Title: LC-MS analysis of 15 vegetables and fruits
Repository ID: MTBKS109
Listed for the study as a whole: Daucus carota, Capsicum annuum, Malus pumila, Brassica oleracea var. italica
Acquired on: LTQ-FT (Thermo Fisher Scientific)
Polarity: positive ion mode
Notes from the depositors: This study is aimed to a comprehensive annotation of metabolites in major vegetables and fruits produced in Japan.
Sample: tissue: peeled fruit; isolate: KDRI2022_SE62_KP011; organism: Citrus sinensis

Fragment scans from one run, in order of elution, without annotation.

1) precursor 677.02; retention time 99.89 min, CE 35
[658.42,100];[640.85,49];[603.46,21];[590.63,20];[627.44,20];
[616.79,18];[363.02,18];[623.54,17];[659.36,16];[622.63,16];
[441.12,16];[525.05,14];[631.32,14];[609.61,14];[485.41,13];
[397.30,13];[409.15,12];[309.24,12]

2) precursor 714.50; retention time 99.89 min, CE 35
[573.54,100];[695.82,4];[696.72,4];[697.69,4]

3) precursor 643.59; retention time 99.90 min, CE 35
[626.95,100];[336.50,72];[335.36,49];[523.18,42];[337.58,19];
[625.73,14];[586.56,13];[577.26,12];[440.63,12];[193.01,12];
[609.23,11];[556.26,11];[602.93,11];[359.40,11];[266.94,11];
[375.39,11];[388.77,10];[584.78,10]

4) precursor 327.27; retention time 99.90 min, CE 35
[282.24,100];[310.19,70];[250.14,7];[213.99,3];[292.01,3];
[228.17,3]

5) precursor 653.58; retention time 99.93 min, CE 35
[635.45,100];[383.26,58];[401.21,23];[389.35,18];[201.12,17];
[599.47,13];[593.20,12];[371.31,10];[355.32,9];[407.33,9];
[369.21,9];[215.07,8];[218.93,7];[439.45,7];[243.34,6];
[341.31,6];[595.53,6];[617.40,6]

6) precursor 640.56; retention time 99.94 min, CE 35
[594.63,100];[282.23,83];[622.50,36];[621.45,33];[389.36,22];
[611.59,15];[390.39,14];[407.94,13];[406.96,12];[612.57,12];
[369.22,11];[371.23,10];[333.40,7];[386.96,6];[247.28,5];
[605.00,5];[310.33,5];[623.25,5]

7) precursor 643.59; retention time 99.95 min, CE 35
[626.69,100];[335.59,68];[336.49,53];[609.17,39];[523.15,36];
[337.46,26];[309.43,19];[531.29,18];[625.85,18];[316.60,16];
[459.29,16];[570.12,16];[411.27,15];[516.27,15];[374.89,14];
[311.19,13];[586.83,13];[585.43,11]

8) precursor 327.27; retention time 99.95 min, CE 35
[282.24,100];[310.24,62];[250.16,8];[292.37,4];[228.14,3];
[249.10,3];[309.26,3];[300.26,2];[144.97,2]

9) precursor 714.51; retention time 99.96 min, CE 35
[573.49,100];[696.68,5];[695.57,4];[697.70,3]

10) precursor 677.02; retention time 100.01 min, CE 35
[658.51,100];[641.40,39];[640.54,34];[615.65,31];[659.43,27];
[588.70,24];[495.24,18];[587.64,18];[634.49,17];[559.47,17];
[394.22,16];[487.25,16];[597.32,16];[548.64,15];[235.05,14];
[445.25,14];[577.02,14];[329.26,13]

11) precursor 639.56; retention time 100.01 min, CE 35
[594.62,100];[282.25,90];[622.58,31];[389.20,30];[621.53,27];
[371.34,15];[390.29,14];[611.54,14];[407.87,13];[406.79,13];
[612.60,8];[369.46,8];[265.26,7];[247.28,7];[333.43,7];
[387.10,4];[335.42,4];[388.03,4]

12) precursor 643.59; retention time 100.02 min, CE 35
[336.42,100];[626.46,91];[627.33,71];[335.33,55];[522.89,50];
[337.57,29];[369.19,26];[472.22,19];[608.48,18];[516.09,16];
[625.60,16];[609.26,15];[590.26,15];[598.32,15];[363.40,14];
[465.62,13];[523.88,12];[459.03,12]

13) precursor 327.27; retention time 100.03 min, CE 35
[282.23,100];[310.24,55];[250.25,8];[249.29,4];[292.34,4];
[309.34,3];[300.37,3];[228.26,3];[297.34,3];[145.00,2];
[214.14,2]

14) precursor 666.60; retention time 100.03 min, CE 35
[650.62,100];[310.36,20];[577.60,17];[633.01,17];[610.18,16];
[267.35,15];[619.47,14];[622.58,13];[589.63,12];[632.09,11];
[389.24,11];[418.31,10];[289.22,10];[582.55,10];[649.47,10];
[338.31,10];[610.97,9];[405.46,9]

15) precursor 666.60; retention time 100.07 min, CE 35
[650.57,100];[622.49,19];[406.98,15];[608.13,14];[632.25,12];
[550.48,12];[570.21,10];[389.40,10];[651.67,10];[390.38,8];
[471.18,8];[601.08,8];[458.38,7];[515.51,7];[504.14,7];
[311.45,7];[295.21,7];[435.15,7]

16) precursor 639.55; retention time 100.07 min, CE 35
[594.65,100];[282.18,95];[621.43,51];[622.53,49];[389.17,44];
[390.24,23];[371.37,18];[406.97,18];[611.59,18];[333.44,15];
[369.24,12];[247.23,11];[408.13,10];[265.24,10];[612.61,9];
[372.65,7];[249.19,6];[335.44,5]

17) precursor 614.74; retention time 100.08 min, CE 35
[597.38,100];[596.55,30];[415.27,22];[220.98,7];[307.29,6];
[509.43,5];[491.21,5];[308.55,5];[479.16,4];[561.30,4];
[315.01,4];[568.13,4];[579.09,4];[353.10,3];[499.39,3];
[381.25,3];[565.20,3];[572.46,3]

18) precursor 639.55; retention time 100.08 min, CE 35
[595.64,100];[282.27,69];[622.54,41];[623.53,40];[333.49,36];
[283.34,34];[335.41,17];[391.32,17];[390.31,17];[408.05,14];
[612.78,13];[389.41,12];[552.96,12];[372.18,11];[371.41,11];
[594.70,10];[373.33,9];[370.46,9]

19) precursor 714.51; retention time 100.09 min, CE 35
[573.61,100];[696.50,8];[697.50,4];[695.77,3];[698.50,3]

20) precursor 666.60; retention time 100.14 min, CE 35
[650.78,100];[622.66,26];[406.81,23];[601.19,17];[311.25,17];
[633.30,17];[619.29,16];[578.05,15];[380.96,15];[650.16,13];
[610.68,13];[632.26,13];[593.74,12];[243.02,12];[549.66,12];
[559.65,12];[640.12,12];[569.59,11]

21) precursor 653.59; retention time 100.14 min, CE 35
[635.49,100];[383.21,34];[401.24,20];[636.88,13];[389.36,12];
[443.13,12];[371.26,11];[415.09,9];[215.00,8];[333.33,8];
[599.40,8];[407.16,7];[327.34,7];[200.98,7];[619.28,6];
[439.45,6];[604.38,6];[345.10,6]

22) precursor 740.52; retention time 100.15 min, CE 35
[599.54,100];[598.51,19];[722.27,2];[695.42,2]

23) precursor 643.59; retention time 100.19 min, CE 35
[335.40,100];[625.44,32];[336.46,25];[643.77,13];[308.38,10];
[555.30,6];[284.58,6];[337.33,5];[395.25,5];[282.17,5];
[585.74,5];[597.79,5];[299.03,4];[385.29,4];[381.07,4];
[404.29,4];[393.42,4];[441.26,4]

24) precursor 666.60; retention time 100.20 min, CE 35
[649.64,100];[649.04,100];[389.27,41];[635.05,39];[631.31,30];
[625.58,30];[445.16,30];[593.43,28];[479.49,27];[636.03,25];
[633.20,25];[537.67,23];[650.79,23];[609.23,23];[377.32,22];
[621.07,22];[577.23,21];[607.68,18]

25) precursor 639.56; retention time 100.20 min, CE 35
[621.43,100];[389.24,64];[406.88,41];[611.60,35];[371.33,24];
[369.35,14];[387.23,13];[509.38,6];[593.54,6];[579.27,5];
[283.30,5];[439.51,4];[622.66,4];[425.23,4];[391.16,3];
[373.34,3];[603.53,3];[535.37,3]

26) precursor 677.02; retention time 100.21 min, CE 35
[658.56,100];[659.57,50];[640.53,41];[630.58,21];[589.42,20];
[603.29,19];[657.95,17];[605.04,14];[381.13,13];[478.77,13];
[515.49,13];[641.51,12];[616.06,11];[517.28,11];[493.41,11];
[569.00,10];[253.34,10];[419.37,10]

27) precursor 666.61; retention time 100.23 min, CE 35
[648.56,100];[617.24,47];[631.02,37];[311.42,36];[397.36,29];
[649.47,26];[498.53,18];[592.35,17];[564.58,17];[610.12,17];
[309.42,15];[494.42,14];[577.53,13];[606.51,13];[607.55,12];
[537.43,11];[325.26,11];[464.41,11]

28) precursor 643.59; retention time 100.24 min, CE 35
[335.38,100];[336.44,31];[625.52,31];[643.78,9];[411.54,5];
[597.56,5];[607.55,4];[624.64,4];[308.45,4];[585.68,4];
[356.16,3];[626.51,3];[569.22,3];[471.69,3];[462.43,3];
[513.64,3];[309.29,3];[379.30,3]

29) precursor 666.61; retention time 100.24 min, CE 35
[649.52,100];[406.93,33];[389.29,22];[631.36,19];[311.43,18];
[597.32,16];[279.05,13];[551.31,12];[593.06,12];[371.54,12];
[435.50,11];[650.59,11];[535.48,10];[603.46,10];[635.65,10];
[417.43,9];[518.50,9];[623.46,9]

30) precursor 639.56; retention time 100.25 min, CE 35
[621.43,100];[389.32,79];[406.90,45];[611.57,37];[371.07,24];
[387.30,16];[369.25,13];[283.31,6];[249.28,5];[373.23,5];
[341.24,5];[563.17,5];[439.56,5];[603.44,5];[343.08,4];
[607.13,4];[590.39,4];[430.07,4]
